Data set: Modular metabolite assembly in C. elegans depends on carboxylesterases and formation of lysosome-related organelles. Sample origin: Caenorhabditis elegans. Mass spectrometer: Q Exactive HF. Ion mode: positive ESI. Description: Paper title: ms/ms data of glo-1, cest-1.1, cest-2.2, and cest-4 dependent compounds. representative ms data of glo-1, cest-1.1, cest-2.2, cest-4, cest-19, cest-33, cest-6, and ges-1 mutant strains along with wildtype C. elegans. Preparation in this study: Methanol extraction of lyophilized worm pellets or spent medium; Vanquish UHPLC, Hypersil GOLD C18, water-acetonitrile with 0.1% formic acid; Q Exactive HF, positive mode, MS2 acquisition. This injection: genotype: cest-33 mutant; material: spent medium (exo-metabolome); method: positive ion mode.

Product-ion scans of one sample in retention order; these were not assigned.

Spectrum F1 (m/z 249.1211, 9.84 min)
53.0390=2%
55.9348=1%
69.0701=2%
72.0809=1%
84.0797=1%
84.9585=2%
86.0952=33%
91.0516=2%
95.0457=2%
105.0290=84%
105.0653=2%
128.1051=11%
131.0596=2%
147.0530=20%
161.0961=1%
166.0476=53%
190.1227=12%
202.9619=3%
207.1493=13%
221.1073=2%
231.1493=3%
249.1211=100%

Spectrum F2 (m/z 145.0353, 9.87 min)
60.0447=2%
60.9868=4%
62.9293=11%
69.0701=4%
72.0446=6%
75.9890=3%
78.9971=5%
84.9585=8%
86.0952=45%
97.0034=4%
98.9823=2%
99.0398=3%
104.0035=4%
105.0653=4%
117.0665=3%
118.0615=2%
121.9635=21%
122.0166=100%
126.1132=2%
128.1051=17%
130.0771=4%
145.0353=6%

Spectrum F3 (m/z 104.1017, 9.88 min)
58.0655=17%
59.0733=1%
60.0811=26%
78.9971=1%
97.0034=1%
104.1016=100%

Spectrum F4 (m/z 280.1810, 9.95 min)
69.0337=2%
85.0272=10%
91.0515=1%
97.0242=2%
117.0665=1%
118.0617=100%
127.0372=2%
130.0642=3%
137.1073=1%
144.0808=68%
145.0497=1%
160.0757=5%

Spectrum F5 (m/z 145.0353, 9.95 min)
56.9652=5%
60.0448=3%
60.9868=3%
62.9293=11%
69.0701=4%
71.0494=3%
72.0446=5%
78.9971=4%
84.9585=6%
85.0272=3%
86.0952=38%
93.0333=2%
97.0034=5%
99.0398=3%
105.0654=3%
106.0687=3%
117.0495=4%
117.0665=5%
121.9635=24%
122.0166=100%
128.1051=16%
145.0354=8%

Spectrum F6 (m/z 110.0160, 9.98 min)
56.0868=1%
65.0389=2%
67.0419=2%
67.0545=4%
68.0578=6%
69.1021=1%
74.0541=2%
77.9988=19%
82.0363=2%
82.0646=8%
82.0727=3%
87.0022=100%
92.0469=3%
93.0413=2%
96.0059=12%
100.0200=2%

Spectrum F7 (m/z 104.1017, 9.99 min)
58.0655=18%
59.0733=1%
60.0811=25%
60.9580=1%
81.0137=1%
97.0033=1%
104.1016=100%

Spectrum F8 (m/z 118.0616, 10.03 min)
53.0390=4%
58.0655=27%
59.0733=32%
62.0731=1%
72.0810=2%
91.0516=20%
95.0458=3%
100.1078=4%
105.0403=1%
118.0618=100%

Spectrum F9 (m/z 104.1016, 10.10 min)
58.0655=22%
59.0733=1%
60.0811=27%
60.9580=1%
78.9971=1%
97.0034=1%
104.1016=100%

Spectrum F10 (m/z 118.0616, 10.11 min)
53.0390=7%
58.0655=42%
59.0733=56%
62.0732=4%
72.0809=6%
91.0516=22%
95.0457=4%
100.1076=6%
105.0401=2%
118.0616=100%

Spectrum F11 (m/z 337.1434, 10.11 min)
56.9652=8%
97.9870=2%
130.0167=5%
142.0176=6%
160.0283=5%
170.0489=13%
182.0491=4%
188.0594=9%
200.0594=3%
213.0797=3%
250.1117=5%
252.0907=8%
252.1275=4%
254.1063=6%
266.1064=3%
268.1220=60%
270.1377=6%
278.1065=3%
286.1326=11%
296.1171=95%
314.1275=100%
337.1440=16%

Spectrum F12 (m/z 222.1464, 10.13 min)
79.0542=2%
98.0561=1%
100.0349=2%
101.0182=2%
105.0653=100%
122.0937=4%
155.0848=1%
165.2104=1%
186.0454=1%
194.1537=3%
204.1020=52%
222.1465=98%

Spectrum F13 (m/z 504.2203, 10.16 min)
56.9652=1%
99.0761=1%
100.0713=1%
167.0680=1%
172.0870=2%
176.0683=2%
200.0820=1%
216.0769=2%
225.0771=1%
243.0878=14%
244.0914=1%
246.0551=1%
251.1254=5%
258.0739=1%
271.0664=2%
276.0844=10%
280.0718=1%
299.0457=1%
317.0557=3%
335.0662=2%
386.1213=1%
504.2203=100%

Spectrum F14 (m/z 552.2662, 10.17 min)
55.0546=6%
67.0545=6%
69.0337=4%
83.0486=3%
85.0636=2%
95.0457=4%
95.0821=3%
97.0242=2%
109.0972=15%
113.0555=3%
136.0619=100%
137.0961=3%
155.1067=2%
173.1173=3%
266.1248=4%
269.1384=2%
287.0515=4%
287.1489=14%
288.0551=3%
309.0335=6%
310.0371=6%
422.2034=24%

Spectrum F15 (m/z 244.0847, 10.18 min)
62.0603=11%
146.0795=4%
171.0747=2%
172.0869=22%
173.0903=100%
191.1007=4%
198.0661=4%
199.0695=32%
201.0851=16%
216.0768=12%
217.0801=87%
226.1799=2%

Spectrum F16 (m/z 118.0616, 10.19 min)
53.0390=5%
58.0655=29%
59.0733=32%
62.0733=2%
72.0809=3%
76.9330=1%
91.0516=19%
95.0457=4%
100.1077=4%
105.0401=1%
118.0617=100%

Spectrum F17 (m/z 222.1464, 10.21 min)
57.0338=2%
57.0702=2%
58.0655=4%
69.0700=2%
90.9739=2%
91.0516=4%
105.0653=60%
112.0796=2%
119.0466=4%
120.0782=78%
122.0937=5%
166.0863=30%
176.1070=5%
176.1514=2%
178.1227=4%
181.0237=5%
194.1538=3%
194.1619=2%
201.1022=2%
204.1019=26%
204.1381=3%
222.1464=100%

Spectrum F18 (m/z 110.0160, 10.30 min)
65.0388=3%
67.0419=2%
67.0545=7%
68.0578=13%
68.9270=1%
72.9373=1%
77.9988=14%
80.0576=2%
80.0886=2%
80.0907=2%
81.0692=2%
82.0364=2%
82.0645=11%
82.0727=3%
83.9272=1%
87.0022=100%
92.0468=3%
95.0331=1%
95.0695=1%
96.0058=18%
104.9987=3%
110.0159=2%

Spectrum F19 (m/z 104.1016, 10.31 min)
58.0655=18%
59.0733=1%
60.0811=24%
60.9580=1%
97.0034=1%
104.1016=100%

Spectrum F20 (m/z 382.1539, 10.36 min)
56.9652=21%
84.0796=3%
86.0952=3%
100.0714=2%
112.9869=14%
131.0007=15%
149.0122=5%
169.0173=3%
187.0278=4%
205.0385=3%
211.0642=11%
227.0591=3%
229.0748=100%
247.0854=53%
252.0906=8%
267.0905=9%
270.1013=3%
285.1010=28%
308.1170=4%
341.1273=33%
359.1377=52%
382.1537=9%

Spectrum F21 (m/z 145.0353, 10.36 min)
60.0447=3%
62.9294=6%
69.0701=3%
72.0446=3%
78.9971=5%
84.9585=9%
85.0466=2%
86.0951=51%
97.0034=5%
99.0397=3%
103.9502=3%
105.0654=5%
115.0473=2%
115.0509=3%
117.0666=6%
118.0698=3%
121.9635=27%
122.0166=100%
128.1051=15%
130.0767=4%
140.0298=3%
145.0354=7%

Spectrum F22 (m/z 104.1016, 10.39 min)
58.0655=18%
59.0733=1%
60.0811=24%
97.0034=1%
104.1016=100%

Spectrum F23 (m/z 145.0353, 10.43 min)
60.0448=2%
62.9293=8%
62.9667=2%
64.8915=2%
69.0701=4%
72.0446=6%
78.9971=5%
80.8851=2%
84.9585=6%
86.0952=42%
97.0014=2%
97.0034=7%
103.9502=3%
105.0653=5%
117.0665=4%
120.1432=3%
121.9634=18%
122.0166=100%
128.1053=11%
130.0768=3%
135.0917=2%
145.0353=8%

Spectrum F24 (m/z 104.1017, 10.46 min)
58.0655=16%
59.0733=1%
60.0811=26%
97.0034=1%
104.1017=100%

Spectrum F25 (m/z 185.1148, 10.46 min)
57.0702=3%
70.0654=8%
71.0857=18%
74.9376=4%
81.0693=3%
84.0796=4%
84.9585=30%
88.1102=27%
98.9570=5%
114.9529=31%
115.1197=67%
115.9607=17%
116.9685=34%
117.9763=17%
125.9845=3%
132.9659=13%
133.9736=5%
139.9879=3%
143.9592=4%
143.9970=5%
161.9696=9%
185.1149=100%

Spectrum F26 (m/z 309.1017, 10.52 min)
59.0495=2%
177.0356=2%
218.0621=4%
246.0571=31%
247.0648=6%
259.0649=8%
277.0755=100%
278.0833=2%
309.1017=53%

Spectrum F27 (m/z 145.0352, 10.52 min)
51.0675=2%
60.0447=3%
62.9294=6%
69.0701=6%
72.0445=3%
75.0262=3%
75.9943=2%
78.9971=2%
83.0849=3%
84.9585=6%
86.0587=3%
86.0952=40%
91.0516=3%
97.0034=6%
105.0653=4%
117.0665=5%
118.0697=3%
121.9635=26%
122.0166=100%
128.1052=13%
145.0352=9%

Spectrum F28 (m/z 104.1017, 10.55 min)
58.0655=14%
60.0811=25%
97.0034=1%
104.1016=100%

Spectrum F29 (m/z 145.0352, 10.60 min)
60.0447=3%
60.9868=5%
62.9293=10%
69.0337=3%
69.0701=4%
72.0445=5%
78.9971=5%
84.9585=6%
86.0952=34%
93.0334=3%
97.0034=7%
102.0079=2%
103.9503=3%
104.0034=2%
105.0654=4%
117.0664=2%
121.9636=31%
122.0166=100%
128.1052=16%
130.0767=2%
140.0299=3%
145.0352=9%

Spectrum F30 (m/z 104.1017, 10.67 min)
58.0655=16%
60.0811=27%
68.0842=1%
86.0952=1%
97.0034=1%
104.1017=100%

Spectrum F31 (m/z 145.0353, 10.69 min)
51.0324=2%
56.9651=2%
60.0447=4%
61.0129=2%
62.9294=9%
69.0701=5%
72.0445=5%
74.0602=5%
75.9919=3%
78.9971=8%
84.9585=7%
86.0952=51%
97.0034=7%
103.9503=3%
105.0655=3%
117.0666=5%
121.9635=31%
122.0166=100%
128.1052=14%
130.0770=2%
135.0978=3%
145.0354=10%

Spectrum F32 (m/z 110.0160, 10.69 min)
65.0388=2%
67.0418=2%
67.0544=2%
68.0577=6%
68.9937=2%
77.9988=15%
80.0908=2%
82.0645=9%
82.0727=2%
87.0021=100%
90.9285=1%
92.0468=3%
93.0413=2%
96.0058=13%
100.0199=2%
104.9988=3%

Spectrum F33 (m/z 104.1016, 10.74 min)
58.0655=15%
59.0733=1%
60.0811=26%
86.0587=1%
97.0033=1%
104.1016=100%

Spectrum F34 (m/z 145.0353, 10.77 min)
56.0317=2%
62.9293=11%
69.0701=5%
72.0445=6%
74.0602=2%
78.9971=3%
84.9585=5%
86.0952=35%
96.0086=2%
97.0034=6%
100.8595=2%
103.9505=2%
104.0033=4%
105.0653=4%
121.9635=25%
122.0166=100%
123.0431=2%
128.1051=12%
135.0829=3%
140.0300=3%
145.0353=8%

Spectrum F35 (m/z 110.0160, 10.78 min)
53.0110=1%
65.0388=1%
67.0545=4%
68.0578=3%
75.9808=1%
77.9988=15%
82.0645=9%
82.0727=3%
87.0022=100%
92.0468=3%
96.0058=12%
99.0095=2%
110.0161=2%

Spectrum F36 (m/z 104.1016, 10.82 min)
58.0655=15%
60.0811=26%
104.1016=100%

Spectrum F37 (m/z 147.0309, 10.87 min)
59.9517=1%
64.9275=3%
73.0285=1%
91.0515=8%
92.0467=2%
97.0033=2%
101.1102=1%
104.0441=2%
105.0653=9%
117.0664=1%
119.0467=1%
119.0577=2%
119.0659=2%
119.0830=14%
122.0165=2%
123.9626=10%
124.0132=100%
129.0428=2%
129.0679=2%
130.0278=3%
142.0255=8%
147.0309=17%

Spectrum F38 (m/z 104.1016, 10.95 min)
58.0655=14%
59.0733=1%
60.0811=28%
97.0034=1%
104.1016=100%

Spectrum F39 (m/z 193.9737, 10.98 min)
58.0655=24%
59.0733=1%
107.0445=8%
135.0431=100%
176.0709=2%

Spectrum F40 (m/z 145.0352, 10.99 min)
60.0447=3%
62.9294=7%
69.0701=4%
70.9286=2%
72.0446=4%
78.9970=3%
84.9585=4%
85.0272=2%
86.0244=2%
86.0952=26%
97.0034=4%
98.9990=2%
101.8933=2%
104.0033=3%
105.0653=3%
117.0666=3%
121.9635=27%
122.0166=100%
128.1052=13%
140.0298=3%
145.0354=11%

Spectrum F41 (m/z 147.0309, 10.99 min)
55.0546=2%
59.9515=2%
64.9275=3%
67.0544=2%
73.0285=2%
78.9971=2%
79.0542=2%
91.0516=13%
97.0033=4%
104.0442=2%
105.0653=20%
105.9998=3%
119.0659=5%
119.0830=20%
122.0165=3%
123.9626=14%
124.0132=100%
129.0429=2%
130.0279=2%
142.0256=8%
145.1013=2%
147.0309=13%

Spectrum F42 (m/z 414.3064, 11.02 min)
57.0339=3%
59.0495=20%
64.9777=2%
70.0653=2%
80.9473=2%
81.0693=2%
84.0797=2%
85.0636=2%
86.0952=4%
87.0422=8%
89.0578=100%
90.9740=3%
100.0713=2%
103.0701=4%
117.0876=2%
129.0892=4%
130.0854=2%
147.1017=37%
205.1436=8%
206.1542=1%
220.9347=2%
263.1856=2%

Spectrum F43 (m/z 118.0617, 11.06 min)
53.0390=10%
58.0655=85%
59.0733=100%
62.0730=5%
72.0809=7%
91.0516=15%
95.0457=5%
100.1077=12%
118.0617=90%

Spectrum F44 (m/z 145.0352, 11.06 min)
59.0621=2%
60.0448=4%
62.9293=8%
69.0701=7%
70.0042=3%
72.0445=5%
78.9971=3%
85.0903=3%
86.0952=41%
91.0515=3%
97.0033=7%
99.0399=3%
103.9503=5%
104.0034=3%
117.0664=3%
118.0617=3%
121.9635=33%
122.0166=100%
128.1051=14%
130.0765=2%
131.9608=3%
145.0354=5%

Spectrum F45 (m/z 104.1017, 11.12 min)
58.0655=15%
59.0733=1%
60.0811=26%
97.0034=1%
104.1017=100%

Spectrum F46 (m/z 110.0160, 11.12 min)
60.9232=1%
65.9174=2%
67.0545=4%
68.0578=7%
73.0621=2%
77.9418=1%
77.9988=19%
79.9831=2%
80.0899=2%
80.0911=2%
82.0363=3%
82.0646=10%
82.0727=3%
87.0022=100%
90.9450=3%
92.0468=5%
92.8590=2%
96.0058=8%
101.1027=2%

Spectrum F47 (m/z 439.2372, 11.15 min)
56.9651=17%
71.9520=2%
72.9598=2%
221.0849=5%
239.0954=58%
257.1059=100%
262.1115=3%
275.1165=33%
280.1220=8%
298.1326=2%
439.2367=12%

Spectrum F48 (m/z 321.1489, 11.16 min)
56.9651=25%
62.9820=2%
71.9520=2%
72.9599=1%
84.0796=2%
86.0951=6%
95.0821=1%
98.0921=1%
119.0142=1%
120.0782=3%
128.1050=1%
157.0479=1%
165.0998=2%
221.0850=4%
239.0955=51%
257.1060=100%
262.1114=4%
275.1165=34%
280.1220=12%
289.0701=1%
298.1327=3%
299.2719=1%

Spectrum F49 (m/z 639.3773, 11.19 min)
56.9651=9%
70.0653=3%
72.0809=2%
84.0796=4%
86.0952=5%
91.0517=2%
114.0880=2%
130.0643=4%
179.8624=2%
195.0030=16%
221.0854=4%
225.0797=2%
239.0955=69%
245.1125=7%
257.1060=100%
262.1112=6%
275.1166=29%
280.1220=16%
298.1328=3%
357.0558=20%
358.0591=10%
439.2368=98%

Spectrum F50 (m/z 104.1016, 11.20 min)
58.0655=18%
59.0733=1%
60.0811=25%
104.1017=100%

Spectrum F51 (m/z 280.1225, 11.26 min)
56.9652=44%
71.9520=9%
72.9598=6%
85.0272=5%
110.9713=2%
118.0617=53%
123.0091=1%
127.0049=1%
127.0373=1%
128.9840=1%
130.0643=2%
160.0757=2%
193.0902=2%
211.1005=1%
221.0849=7%
225.0796=1%
239.0955=75%
257.1060=100%
262.1117=6%
275.1166=29%
280.1221=7%

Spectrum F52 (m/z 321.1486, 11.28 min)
56.9652=31%
69.0701=3%
71.9520=4%
72.9598=5%
79.0542=3%
81.0693=7%
84.0796=4%
86.0951=3%
91.0516=3%
93.0666=3%
95.0820=3%
105.0653=4%
130.0642=5%
158.0600=5%
181.0097=7%
221.0852=7%
239.0955=55%
257.1060=100%
262.1115=5%
275.1166=37%
280.1219=17%
298.1319=3%

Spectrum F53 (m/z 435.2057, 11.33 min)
56.9652=6%
115.0033=1%
193.0538=1%
195.0693=4%
211.0641=2%
213.0798=7%
237.0799=10%
255.0904=100%
273.1010=33%
278.1064=9%
296.1171=2%
435.2056=21%

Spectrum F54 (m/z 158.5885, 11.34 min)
53.0390=4%
55.0546=6%
55.9348=7%
56.9652=11%
82.0170=9%
89.0234=2%
90.9740=3%
91.0202=5%
95.0457=3%
97.0444=3%
102.0462=2%
106.0493=7%
115.0033=4%
115.0559=92%
117.9561=4%
124.0628=100%
127.0670=2%
128.9489=6%
133.0688=13%
135.9455=3%
138.0753=4%
146.9613=3%

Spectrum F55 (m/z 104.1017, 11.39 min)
58.0655=15%
59.0733=1%
60.0811=26%
104.1016=100%

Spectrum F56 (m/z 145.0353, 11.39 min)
60.9868=4%
62.9293=12%
68.9277=4%
78.9970=5%
84.9584=4%
86.0952=32%
87.0179=4%
91.0516=19%
93.0332=5%
97.0033=11%
101.0488=3%
105.0653=80%
117.0664=51%
120.0906=4%
121.9635=41%
122.0166=100%
128.0601=7%
128.1051=13%
129.0680=8%
130.0768=52%
143.0856=17%
145.0352=8%

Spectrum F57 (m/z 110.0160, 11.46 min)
54.0343=3%
58.9832=2%
59.0209=2%
65.0389=2%
67.0544=3%
68.0578=5%
72.9373=2%
77.9988=16%
80.0576=2%
82.0362=2%
82.0645=10%
83.0597=2%
87.0022=100%
92.0468=5%
96.0058=18%
98.9503=2%
104.9988=3%
110.0161=5%

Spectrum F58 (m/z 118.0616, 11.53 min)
53.0390=14%
58.0655=74%
59.0733=91%
62.0739=7%
72.0809=12%
91.0516=15%
95.0456=8%
100.1077=14%
105.0401=4%
118.0617=100%

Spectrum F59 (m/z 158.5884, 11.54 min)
53.0390=6%
55.0546=6%
55.9348=14%
56.9652=13%
75.0098=3%
76.9331=4%
89.0234=12%
90.9740=7%
95.0821=4%
98.0264=7%
106.0493=5%
109.0552=3%
115.0559=64%
117.9561=8%
124.0627=100%
128.9489=10%
129.0204=4%
133.0688=20%
135.9454=5%
138.0753=4%
141.0004=3%
146.9614=4%

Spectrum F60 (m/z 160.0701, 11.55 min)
53.0390=3%
56.9652=33%
57.0339=10%
72.0809=4%
81.0693=4%
89.0234=3%
104.0253=5%
113.0394=3%
114.0480=10%
115.0558=11%
117.0539=3%
118.0616=11%
119.0410=8%
122.0461=4%
123.0539=8%
124.0627=21%
126.0590=3%
128.0470=64%
132.0798=24%
133.0687=3%
137.0542=100%
146.0594=16%

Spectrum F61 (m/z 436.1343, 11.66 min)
62.9820=14%
86.0952=4%
90.9740=9%
95.0456=3%
100.0713=2%
104.9877=3%
119.0054=3%
120.0418=4%
123.0389=2%
144.0445=4%
145.0237=3%
155.0703=2%
163.0342=6%
175.0344=2%
191.0291=4%
205.0448=9%
206.0189=31%
253.1047=4%
275.0865=27%
333.2899=2%
390.1930=2%
436.1344=100%

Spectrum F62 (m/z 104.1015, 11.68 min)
58.0655=12%
59.0733=1%
60.0811=24%
104.1017=100%

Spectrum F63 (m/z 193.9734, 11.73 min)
58.0655=26%
59.0733=1%
107.0445=8%
108.9571=1%
135.0431=100%
170.9577=1%
176.0707=3%
